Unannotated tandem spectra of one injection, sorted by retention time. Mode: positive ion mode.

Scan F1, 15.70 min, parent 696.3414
(147.1164,49)|(239.0459,33)|(337.0239,231)|(393.0864,308)|(525.1805,216)|(581.2431,442)|(637.3051,999)|(659.2869,103)

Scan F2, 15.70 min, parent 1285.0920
(581.2434,95)|(637.3051,999)|(659.2874,655)|(966.4476,124)|(1273.6028,434)|(1285.0947,192)

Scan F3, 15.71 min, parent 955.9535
(525.1799,24)|(581.2429,293)|(637.3047,999)

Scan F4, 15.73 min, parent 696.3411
(147.1160,57)|(239.0460,39)|(337.0237,234)|(393.0859,303)|(525.1802,242)|(581.2430,452)|(637.3048,999)|(659.2864,80)

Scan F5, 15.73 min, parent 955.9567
(525.1817,24)|(581.2437,293)|(637.3060,999)

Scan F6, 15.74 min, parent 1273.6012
(581.2431,168)|(637.3066,999)|(638.3099,386)|(1273.6052,301)

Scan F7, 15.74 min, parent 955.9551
(525.1798,20)|(581.2432,269)|(637.3055,999)

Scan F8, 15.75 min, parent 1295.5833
(637.3064,85)|(659.2878,999)|(660.2911,326)|(975.4594,35)|(977.9369,165)|(1293.5979,70)|(1295.5892,643)

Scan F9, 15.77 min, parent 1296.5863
(637.3067,52)|(659.2869,999)|(660.2899,356)|(974.9561,23)|(977.9365,163)|(1293.5920,36)|(1296.5887,463)

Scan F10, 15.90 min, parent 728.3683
(86.0960,49)|(184.0725,999)|(369.1817,111)|(669.3306,239)

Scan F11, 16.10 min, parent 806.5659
(86.0960,167)|(146.9812,677)|(184.0727,999)|(601.5175,47)|(623.5016,91)|(806.5667,622)

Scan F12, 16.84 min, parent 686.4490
(184.0724,576)|(683.9708,106)|(686.4482,999)

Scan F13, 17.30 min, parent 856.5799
(71.0720,16)|(86.0961,193)|(95.0846,23)|(146.9810,743)|(184.0722,66)|(651.5369,61)|(673.5158,241)|(797.5117,49)|(856.5823,999)

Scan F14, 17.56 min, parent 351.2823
(82.0641,39)|(86.0956,134)|(184.0722,999)|(262.2523,419)

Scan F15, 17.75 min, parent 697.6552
(86.0961,44)|(184.0721,999)|(360.3218,686)

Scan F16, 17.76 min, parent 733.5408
(86.0957,43)|(184.0722,870)|(393.2963,163)|(731.6042,91)|(733.5411,999)

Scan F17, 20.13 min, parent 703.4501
(184.0721,999)|(703.4520,579)

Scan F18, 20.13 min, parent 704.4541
(184.0722,999)|(704.4568,289)

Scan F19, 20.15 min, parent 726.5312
(86.0960,45)|(119.0845,999)|(129.0539,80)|(146.9806,114)|(726.5320,339)

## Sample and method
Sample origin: Mus musculus
Acquired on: impact II
Preparation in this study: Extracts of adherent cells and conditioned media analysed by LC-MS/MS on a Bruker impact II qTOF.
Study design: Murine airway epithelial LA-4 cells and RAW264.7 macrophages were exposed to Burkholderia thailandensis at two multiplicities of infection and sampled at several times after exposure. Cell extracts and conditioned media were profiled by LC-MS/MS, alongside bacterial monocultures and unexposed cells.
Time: 3 h post exposure
Strain: LA-4
Material: conditioned medium
Treatment: exposed to B. thailandensis
Title: Burkholderia thailandensis-exposed Murine Airway Epithelial and Murine Macrophage Cells and Monocultures
Accession: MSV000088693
